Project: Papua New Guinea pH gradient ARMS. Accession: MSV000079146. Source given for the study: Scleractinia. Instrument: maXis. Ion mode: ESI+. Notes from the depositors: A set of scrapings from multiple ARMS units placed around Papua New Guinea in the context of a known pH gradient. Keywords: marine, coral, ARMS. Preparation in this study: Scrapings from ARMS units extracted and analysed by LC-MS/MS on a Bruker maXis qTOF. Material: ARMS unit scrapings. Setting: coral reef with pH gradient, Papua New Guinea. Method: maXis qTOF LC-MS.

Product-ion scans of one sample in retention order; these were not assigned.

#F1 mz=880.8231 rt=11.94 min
216.1806|15
217.1129|100
218.1165|15
226.9600|40
265.9691|16
294.9605|25
310.9268|15
362.9491|46
430.9341|21
469.9390|19
472.9320|43
473.9143|17
522.6521|19
537.9382|21
540.9140|20
545.4684|16
566.9152|20
583.9180|17
603.3086|16
605.9283|43
608.4377|18
608.9011|47
609.9138|21
610.9388|17
634.9332|24
673.9328|31
676.8935|23
702.8951|17
718.8564|15
742.9229|18
744.8736|20
792.2556|16
814.9351|19
835.2924|17
839.7389|16
877.6269|17

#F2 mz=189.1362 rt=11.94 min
103.0583|14
132.0749|19
134.1006|100
135.1105|32
145.0924|12
148.1166|13
149.1237|60
150.1258|35
160.1159|28
161.1210|18
172.1200|19
174.1274|11
176.1197|22
187.1261|14

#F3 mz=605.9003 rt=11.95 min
90.9791|11
106.9554|19
129.9931|45
132.9930|14
158.9677|17
197.9853|16
198.9599|14
200.9615|72
226.9588|100
242.9312|13
265.9714|86
267.9771|15
276.9487|20
293.2147|15
294.9451|15
304.9790|11
309.9975|16
310.2569|13
311.0145|12
311.9453|11
313.0184|13
336.9380|28
351.2432|17
362.9536|22
378.9420|13
379.9360|13
430.9318|14
434.9017|18
446.9260|13
447.1196|15
489.3878|16
499.5178|14
520.0119|16
535.4882|18
603.3232|12
603.4339|14

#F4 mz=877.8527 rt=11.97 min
130.0042|21
175.0526|15
217.1343|39
218.1427|21
226.9809|100
242.9727|21
265.9975|38
294.9801|19
295.2396|15
327.2745|15
334.0024|19
336.9789|22
362.9825|49
363.9843|15
404.9787|30
430.9756|37
431.9849|17
432.9828|15
444.3001|17
454.2393|16
469.9970|61
472.9839|19
537.9861|28
540.9591|40
541.0199|16
566.9728|18
583.9971|16
593.4187|15
604.4464|21
607.0000|20
617.4882|17
634.9650|20
676.9429|14
770.9465|16
830.0700|17
841.9362|16

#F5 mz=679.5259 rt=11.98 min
135.0150|34
158.9803|45
200.9703|100
216.9374|31
226.9695|73
227.9764|31
228.9752|38
243.9827|31
254.9817|41
270.9921|26
285.0620|27
313.0821|30
333.1357|37
336.9564|84
343.1673|31
357.1665|26
362.9712|27
381.0506|29
388.9312|29
395.9492|33
404.9484|34
405.9642|28
409.1827|39
420.9373|30
430.1339|29
435.9405|27
446.9802|36
447.9470|29
498.9428|32
571.5356|25
612.5897|38
613.5526|26
614.5341|28
631.4536|27
670.2416|27
677.5221|53

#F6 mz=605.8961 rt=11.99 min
126.0594|22
129.9983|41
158.9796|17
174.1366|10
174.9596|19
197.9939|16
200.9684|58
216.9400|15
226.9742|72
228.9692|13
230.9476|11
242.9454|14
250.2746|18
265.9845|100
266.9803|10
268.9613|16
277.2032|13
294.9737|8
311.3132|19
325.2491|12
336.9510|22
362.9562|13
367.4327|9
390.9277|10
416.4088|10
434.9230|19
440.2981|8
468.8917|18
473.3673|8
484.1234|11
493.4380|12
502.9362|10
560.5924|12
602.5323|15
603.4661|12
603.5572|16

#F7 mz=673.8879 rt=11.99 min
130.0047|13
158.9771|11
172.1306|11
197.9927|13
200.9697|47
226.9701|100
242.9454|9
243.9609|9
253.2842|9
262.8985|11
265.9857|96
268.9645|12
294.9621|12
295.3280|17
311.9527|11
336.9575|24
337.9517|11
362.9532|16
362.9657|11
385.4652|10
401.9756|10
404.9503|10
430.9469|10
439.2296|9
446.9507|12
447.9696|10
474.9448|10
513.9492|12
520.4398|11
540.9332|13
605.5704|14
606.5747|16
632.2741|10
645.8839|10
671.4067|9
671.6439|14

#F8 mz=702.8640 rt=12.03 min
158.9744|10
226.9663|100
227.9705|6
228.9727|3
294.9598|19
295.9644|3
362.9527|25
364.9515|3
430.9408|15
431.9448|3
498.9411|3
566.9285|2
634.5693|2
699.6375|3
700.6296|6

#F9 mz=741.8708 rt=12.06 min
158.9798|36
198.0013|15
226.9784|100
227.9735|15
240.0600|13
265.9925|98
266.9933|14
269.1872|22
294.9687|19
333.9916|15
336.9677|53
337.9754|18
343.2723|16
362.9670|66
368.9129|16
381.3406|13
395.1642|22
401.9856|26
404.3486|14
404.9617|26
412.1703|16
431.9760|14
469.9883|15
472.9525|14
498.9560|16
514.9832|18
540.9342|15
556.9096|20
566.9497|14
570.9515|15
604.5068|17
672.6597|13
695.6515|13
730.9175|15
739.5884|18
739.6768|15

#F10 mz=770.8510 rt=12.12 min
158.9604|18
223.0993|2
226.9506|100
227.9486|8
228.9560|2
242.9268|3
294.9390|9
297.0243|2
361.4351|3
362.9268|54
362.9956|2
363.2573|2
363.9378|5
364.9362|3
366.9269|2
430.9166|38
431.1279|3
431.9086|4
432.9085|4
433.0019|2
449.2658|3
498.9018|5
500.8935|2
565.4439|2
566.8837|4
567.9075|2
568.0356|2
582.8494|2
586.5261|2
631.5317|2
636.8599|3
639.5018|3
641.1915|2
648.5247|2
704.8920|2
767.4779|3

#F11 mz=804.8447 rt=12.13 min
158.9648|29
200.9606|16
226.9508|100
242.9206|14
277.1718|18
294.9348|37
341.0310|16
362.9273|25
364.9358|16
371.2130|16
375.2347|14
430.9200|54
431.2519|21
431.9136|14
462.9174|17
498.9096|38
498.9891|17
504.8524|13
530.8786|20
536.9119|18
537.9315|20
566.8992|24
601.1871|13
624.8282|15
634.8821|29
641.5191|17
661.1446|13
665.5030|32
666.5352|67
667.5510|18
702.8484|23
702.8964|18
770.8693|15
770.9619|14
801.5753|17
802.5775|25

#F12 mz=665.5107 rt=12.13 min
158.9632|11
173.0721|6
216.9204|6
226.9516|57
228.9457|6
247.7774|6
263.1332|6
265.9671|7
294.9379|16
311.2888|5
326.8947|5
327.2258|8
329.2358|5
352.8942|5
353.0953|5
354.9002|5
362.9291|25
362.9956|4
392.0740|6
419.0887|7
420.8729|5
430.8841|6
430.9204|13
431.9382|7
488.8963|5
498.9071|9
551.3262|7
599.4317|5
624.8431|6
626.6154|6
648.2662|4
662.5972|5
663.5109|5
663.5519|6
663.6493|7
665.5136|100

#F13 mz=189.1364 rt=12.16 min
91.0583|12
92.0600|12
108.9000|7
117.0640|16
129.0707|13
134.0963|100
135.0995|15
138.0884|5
149.1162|28
149.1821|5
160.1101|15
160.8609|13
172.1119|9
173.1081|10
174.1078|13
175.1302|15

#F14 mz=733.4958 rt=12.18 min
158.9609|30
205.1135|14
211.0242|10
216.9245|11
226.9501|84
265.9537|12
266.9577|9
294.9364|20
294.9677|8
295.9392|11
298.9150|8
305.2520|11
308.8929|11
325.0597|14
326.8923|13
337.9190|9
352.9082|8
362.9232|54
363.9341|8
381.2973|12
401.9290|10
430.9102|55
431.9102|13
487.0367|8
498.8966|17
538.4724|8
560.5239|8
566.8796|13
624.8683|12
653.7506|8
665.5067|100
666.5110|48
667.5119|10
675.0956|10
686.1496|11
694.8150|8

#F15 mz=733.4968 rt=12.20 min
57.9721|10
158.9380|24
159.9370|10
163.0806|8
197.9447|8
200.9208|11
226.9119|100
242.8816|16
294.8856|22
296.8847|9
311.8718|11
327.1703|9
336.8735|8
362.2216|11
362.8604|35
368.0472|8
430.8401|27
447.2262|8
454.1081|10
484.8915|12
488.9358|8
495.0714|8
498.8231|15
522.5097|9
523.5146|9
540.8119|12
566.7517|7
566.7987|23
634.7670|11
653.8735|8
665.4039|85
665.4629|9
666.4111|26
667.4088|13
700.3306|9
731.0743|7

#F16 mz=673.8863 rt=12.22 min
129.9469|32
158.9132|39
179.0069|15
197.9154|24
200.8905|81
226.8826|100
239.8822|15
242.8562|36
258.0523|19
265.8821|60
266.8821|14
267.8940|21
286.8342|18
297.1640|15
327.1913|19
336.8235|34
342.2221|20
351.1288|18
362.8021|17
372.0862|15
374.8049|15
377.0542|18
385.2669|14
393.1773|20
401.8112|17
402.8158|16
404.8232|14
430.7998|16
437.0413|15
472.7875|23
498.7578|15
508.3133|16
512.6969|14
517.7149|14
538.2945|20
587.1000|15

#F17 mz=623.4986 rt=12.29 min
120.9725|19
123.1005|17
129.9745|22
158.9423|57
159.9337|13
200.9205|69
200.9543|18
216.8918|33
218.8843|23
226.9177|100
227.9187|18
265.9236|15
270.9401|26
294.8934|30
304.2065|14
311.2478|13
336.8742|14
351.1329|14
352.8578|19
353.0447|14
362.8750|14
372.8947|14
402.1617|17
404.8662|18
422.4207|20
430.8601|16
434.8203|18
479.8737|21
555.3009|14
590.8502|21
604.5065|14
620.4781|19
621.2468|19
621.3202|19
621.4501|23
623.4957|13

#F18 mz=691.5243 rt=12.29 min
150.1033|19
158.9410|15
159.0114|13
200.9356|12
218.8868|32
223.0495|9
226.9180|100
257.0461|12
263.9419|10
281.8965|13
285.0612|10
294.8941|12
322.9988|11
352.8391|9
354.8469|21
362.8824|19
365.2676|10
367.8508|11
388.2365|9
401.8814|10
404.8586|12
409.0311|9
409.1519|13
430.8595|16
434.8176|12
437.1695|11
445.2160|14
472.8419|9
482.9125|13
555.2212|10
623.4160|40
624.4225|21
625.4010|10
625.5198|10
632.1069|10
688.3257|9

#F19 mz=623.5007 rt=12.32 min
158.9499|55
173.0592|29
197.9577|30
200.9318|99
208.9335|30
216.9048|55
217.9118|23
226.9308|100
227.9227|28
228.9311|22
243.9172|23
265.9320|64
270.9631|25
283.8697|22
294.9297|35
309.2698|28
313.1175|30
336.8928|39
342.0927|33
345.0511|33
347.1133|23
352.8535|25
353.0599|38
354.8720|22
362.8944|33
366.8558|22
380.3959|22
404.8857|23
430.8722|39
431.8704|22
437.1429|33
472.8477|24
482.8158|26
489.1861|25
520.2375|22
559.4935|26

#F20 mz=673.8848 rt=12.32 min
129.9749|16
158.9497|78
164.1041|19
197.9557|29
200.9337|59
226.1004|14
226.9306|100
227.9325|12
229.9410|19
234.0573|14
239.9303|16
264.9009|14
265.9382|71
266.9585|17
301.1137|16
310.9069|14
311.9002|31
336.8977|16
362.8909|18
364.9220|13
365.9035|20
404.8799|15
408.9724|14
424.8847|16
430.8744|14
441.8909|13
472.8539|15
498.8376|12
522.0866|16
524.2169|14
542.8285|13
544.8287|12
604.4604|13
607.4390|12
610.5624|19
671.4822|17

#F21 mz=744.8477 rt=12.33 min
158.9574|14
200.9532|14
222.9128|14
226.9435|100
242.9334|16
294.9249|15
336.9192|17
362.9139|43
364.9301|16
401.9223|14
404.9004|22
406.9803|14
409.1392|14
430.9018|32
433.2206|15
433.2579|12
447.9048|15
469.9076|28
472.8873|47
474.9196|22
475.8786|14
481.2380|12
498.8879|13
538.9140|30
540.8710|21
563.4576|14
605.8704|18
608.8529|12
673.9028|17
674.8382|12
677.5189|14
677.5862|14
740.0292|14
741.4996|48
741.5974|12
742.5082|78

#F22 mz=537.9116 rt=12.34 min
95.0850|16
129.9818|100
130.9841|5
131.9722|12
132.9823|15
137.1244|5
158.9592|32
159.9634|16
174.9375|9
197.9692|29
200.9438|44
226.9412|34
231.9221|12
236.1326|10
243.9302|14
244.2131|14
254.0923|15
257.2235|9
265.9500|38
272.0926|10
282.2686|16
300.9502|12
305.9319|12
347.1874|11
362.9179|9
366.8868|13
369.1853|10
461.3176|15
467.3644|10
503.3058|13
535.3024|10

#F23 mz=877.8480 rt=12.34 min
158.9571|12
173.0710|12
226.9434|100
228.9436|10
242.9173|11
265.9563|21
266.9435|11
362.9113|40
363.2326|10
363.9153|12
401.9263|12
402.9358|13
405.1075|10
406.9442|10
408.2018|11
430.9044|34
431.9062|11
439.1743|9
447.9216|12
469.9077|29
470.8990|13
472.8898|17
498.9620|10
537.9033|16
538.9140|11
540.8636|10
566.8670|11
583.0155|11
608.8652|11
634.8478|10
647.8524|11
652.8923|10
673.8563|21
689.5275|12
706.8173|12
811.5045|10

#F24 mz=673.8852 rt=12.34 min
125.0534|11
129.9842|10
158.9591|10
197.9660|15
200.9450|26
226.7923|10
226.9432|100
233.0935|12
242.9117|9
265.9529|65
266.9642|10
298.9132|10
304.9580|9
310.9124|9
311.9415|10
313.2680|10
318.1230|11
336.9144|23
362.9171|21
364.9225|8
375.9424|10
401.9245|13
404.8952|9
406.8799|8
430.8966|9
435.1505|9
436.8792|9
446.8937|8
447.8921|8
449.1650|8
537.0260|9
563.4460|16
602.5518|9
670.4149|11
670.5054|15
671.5490|10

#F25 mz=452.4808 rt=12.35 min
120.0417|55
128.9490|26
158.9601|100
181.9745|24
190.9692|39
198.2008|45
200.1936|32
200.9462|36
226.2434|34
226.9512|35
229.2265|21
230.2413|47
247.0515|25
254.2664|29
255.2744|41
258.2779|44
259.2639|43
284.2806|17
286.3024|37
293.8357|23
298.6758|24
298.9098|23
301.1401|23
315.1165|23
319.0466|37
320.1140|43
320.9727|27
324.9103|26
336.9038|28
393.2033|50
393.2664|38
411.9296|42
413.2515|28
436.4716|22
450.1947|38
450.3637|30

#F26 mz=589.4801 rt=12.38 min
123.0376|7
158.9633|14
177.0466|7
200.9493|18
216.9307|7
226.9471|21
239.2227|6
265.9583|18
277.2190|12
298.9088|5
305.9508|7
313.2679|12
333.2336|7
335.2421|7
336.2559|6
336.9189|8
336.9460|5
362.2874|11
366.9084|7
385.1811|9
401.9363|8
402.9664|7
459.0035|9
472.9008|5
519.4094|6
519.4446|6
522.4563|4
525.2759|6
537.8944|5
548.6189|6
586.4678|9
587.3597|6
587.4514|7
587.5383|17
587.5816|7
589.4758|100

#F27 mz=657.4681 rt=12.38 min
108.9492|7
134.9971|8
158.9628|9
200.9494|13
206.0520|9
226.9503|19
227.9510|7
239.0873|8
265.9648|9
285.2456|6
294.9330|15
330.2431|7
336.9260|21
352.8828|11
366.8980|6
373.2101|7
383.0748|8
394.2883|7
404.9075|8
406.9032|10
430.9005|6
434.9134|11
470.9120|7
474.9126|8
540.8942|7
545.8907|8
566.8690|7
583.2430|6
588.5328|27
589.4742|100
590.4750|21
591.4933|14
591.5430|6
593.1135|6
655.4669|7
655.5140|23

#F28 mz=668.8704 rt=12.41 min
90.9801|9
129.9829|8
158.9625|26
216.9220|10
225.0905|9
226.9482|100
227.9510|8
228.9558|11
229.1847|10
294.9384|17
299.9169|11
326.2158|8
326.8883|11
332.9541|7
355.8802|9
362.9221|53
363.9162|12
364.9327|10
374.2029|10
396.8971|8
404.9186|10
430.8598|17
430.9121|88
432.9127|8
466.5389|9
496.8799|7
498.8900|19
530.8512|10
566.8925|15
570.8660|9
603.0720|9
634.8658|13
641.1357|9
665.5123|64
666.3278|10
666.5144|40

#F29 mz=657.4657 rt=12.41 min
134.9971|8
153.0492|6
158.9637|14
175.0267|7
200.9476|7
202.9512|6
205.1532|5
226.9470|29
226.9696|6
242.9247|7
265.9569|14
266.0380|6
270.9749|6
276.9243|6
298.9147|7
305.0987|6
335.2569|6
336.9206|16
337.9369|7
352.8979|6
362.9240|6
383.0204|7
404.9009|9
415.3655|7
430.9041|19
432.1910|6
498.8960|7
520.4070|6
555.4649|5
588.5301|33
589.4795|100
590.4829|31
590.5223|7
591.4836|14
654.4523|6
655.5288|41

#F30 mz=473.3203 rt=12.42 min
45.9978|5
129.9897|19
135.0046|19
158.9637|22
174.9530|17
200.0635|47
200.9388|12
200.9568|18
201.0636|21
202.0622|36
205.0705|19
209.0800|24
217.0715|12
226.9482|15
228.9528|14
230.0683|16
249.1525|23
267.1125|28
268.1457|23
268.9969|16
269.1203|11
283.1288|16
310.9317|13
349.1989|17
371.4514|10
413.1255|21
454.9324|13
470.4805|14
470.9468|12
471.2103|8
471.3658|15
473.3192|100

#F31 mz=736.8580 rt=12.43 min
129.9875|16
158.9607|41
226.9486|100
226.9817|12
294.9387|13
297.0048|13
304.0395|12
362.9233|80
363.9275|20
363.9508|14
381.3010|11
392.9463|10
430.9079|89
431.9072|20
432.9115|18
436.2638|12
454.4828|12
461.8910|20
498.9038|30
564.4366|12
566.8925|17
566.9928|19
567.9030|10
568.8929|10
599.5098|13
631.4672|14
634.8698|26
635.8909|10
638.8503|15
641.1360|14
665.5089|34
666.5125|28
667.5038|16
668.5442|13
702.8611|27
733.6271|11

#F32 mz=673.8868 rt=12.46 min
90.9726|16
129.9860|30
158.9653|18
165.0854|13
200.9491|63
226.9509|58
229.9811|13
246.8648|21
265.9607|100
265.9929|13
268.9614|16
280.1465|16
294.9404|13
333.1289|16
333.9431|13
336.9253|37
346.0971|12
352.8984|14
354.8902|17
355.0401|12
362.9273|17
364.9446|18
373.9301|13
404.9167|29
430.9154|26
434.3499|14
434.8934|18
436.8754|16
439.8923|14
444.9197|13
447.8968|17
466.2472|14
608.2399|16
640.4463|13
642.9065|12
671.5842|15

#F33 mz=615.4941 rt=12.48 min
150.1288|14
175.9630|15
197.9742|8
200.9480|12
201.9451|12
216.9184|14
226.9520|10
227.9546|26
263.1573|10
265.9639|13
290.2191|19
303.2250|23
313.2753|27
326.8818|11
336.2604|9
337.2792|10
338.2767|14
340.3052|14
343.2044|9
344.9358|13
345.1280|11
352.8987|19
362.9213|12
374.9124|11
404.9235|10
460.9682|10
463.2057|10
472.8977|9
529.4455|13
543.3748|14
548.4572|11
551.3601|9
556.9164|11
572.4708|11
613.4691|11
615.4931|100

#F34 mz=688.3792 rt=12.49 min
158.9554|12
160.9690|12
174.9297|10
216.9192|12
223.1425|15
226.9489|100
227.9552|15
242.9221|11
265.9635|27
268.9616|15
294.9320|23
345.2333|12
352.8949|16
354.8942|12
362.9196|22
387.2198|16
404.9155|21
430.9140|19
433.2145|13
469.9306|18
470.9305|18
471.9287|11
472.8981|17
474.9296|12
566.8740|11
606.9208|11
608.8644|16
615.5906|16
619.5583|12
634.8685|12
657.4406|17
676.8816|16
681.2639|13
685.4431|30
686.4382|21
686.5737|15

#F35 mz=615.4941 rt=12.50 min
141.9840|12
158.9625|15
226.9507|14
242.9390|13
260.2097|10
264.2641|11
265.9654|6
266.9205|18
270.9839|9
303.2162|12
313.2772|13
326.9052|10
335.2518|14
337.2764|18
347.1887|15
359.2605|31
362.9346|15
363.9249|5
398.2295|13
404.9090|13
434.9127|12
547.4539|9
577.3939|12
587.2584|9
611.1086|7
612.4866|11
612.6052|8
613.3542|7
613.5024|15
613.5612|11
615.4988|100

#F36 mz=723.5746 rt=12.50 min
129.9862|9
158.9611|16
226.9498|100
227.9555|15
228.9455|8
243.9389|13
293.1642|9
294.9467|9
336.9173|12
362.9263|17
376.2991|12
379.9137|8
394.2994|8
395.3293|10
401.9352|16
404.9140|10
430.9100|11
430.9581|8
472.9034|21
498.8820|8
537.2389|9
540.9245|10
592.3527|9
615.5001|10
620.3385|13
653.5089|21
653.5507|15
654.5286|10
654.5779|8
655.5589|8
660.0186|10
676.8749|17
677.8643|10
685.4407|16
701.6245|12
723.5806|49

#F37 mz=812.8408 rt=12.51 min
135.1069|10
150.1277|100
155.1528|10
174.9306|10
200.9576|11
217.0409|14
226.9508|20
242.9192|12
242.9545|12
265.9661|17
268.9598|10
270.9741|17
279.1199|13
362.9259|21
423.3199|12
430.9153|14
438.1978|11
469.9252|31
472.9037|12
522.5788|11
537.9142|40
540.8825|18
542.9241|11
567.9164|15
577.4965|14
582.8636|10
608.8707|14
634.8806|10
673.8854|13
676.8624|10
676.9059|11
677.4083|10
703.8983|11
809.8661|15
810.5189|11
810.7512|10

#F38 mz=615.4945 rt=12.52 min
189.0440|7
195.0091|4
209.9709|4
211.1376|5
221.9730|6
226.9478|7
243.9441|4
257.9312|5
259.9038|6
265.9546|3
284.9041|5
303.2304|5
313.2751|8
320.9437|5
322.9398|5
334.2422|5
335.2598|6
337.2677|4
338.2712|5
339.1869|4
343.1312|6
356.3134|5
359.2580|5
360.2576|5
367.0091|5
388.2864|4
392.1510|4
410.2197|4
430.9192|5
459.9013|4
481.0001|4
489.4435|5
502.8581|5
547.4751|5
613.5194|4
615.4939|100

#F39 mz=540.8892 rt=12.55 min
119.0871|13
129.9890|13
158.9623|21
174.9365|12
197.9743|24
200.9499|100
203.0314|13
216.9212|19
226.9476|44
228.9519|15
263.1171|10
265.9583|23
268.9528|14
276.9465|16
282.3039|14
294.9389|13
307.9477|11
326.3080|13
329.1977|12
336.9248|47
362.9258|14
378.9015|15
404.9173|12
405.1614|11
406.9460|12
430.9143|21
443.9231|13
455.1769|12
469.9177|12
471.3252|16
473.9125|14
495.3310|14
497.4238|14
497.8633|17
538.5621|11
538.6067|15

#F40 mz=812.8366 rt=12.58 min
150.1253|100
151.1270|14
151.9431|13
158.9594|29
164.0791|12
197.9793|14
226.9490|66
242.9338|14
265.9639|25
266.9507|14
294.9193|15
311.1139|13
378.9103|18
401.9305|12
404.9263|13
420.8835|12
430.9227|22
469.9256|28
470.9162|14
471.9388|12
475.0107|16
499.9052|16
538.9379|12
540.8826|13
541.8942|18
567.8880|24
605.9045|13
608.8735|31
650.8318|14
651.8738|13
673.9084|17
675.9893|16
677.4596|17
771.8667|14
779.4880|14
809.6115|28
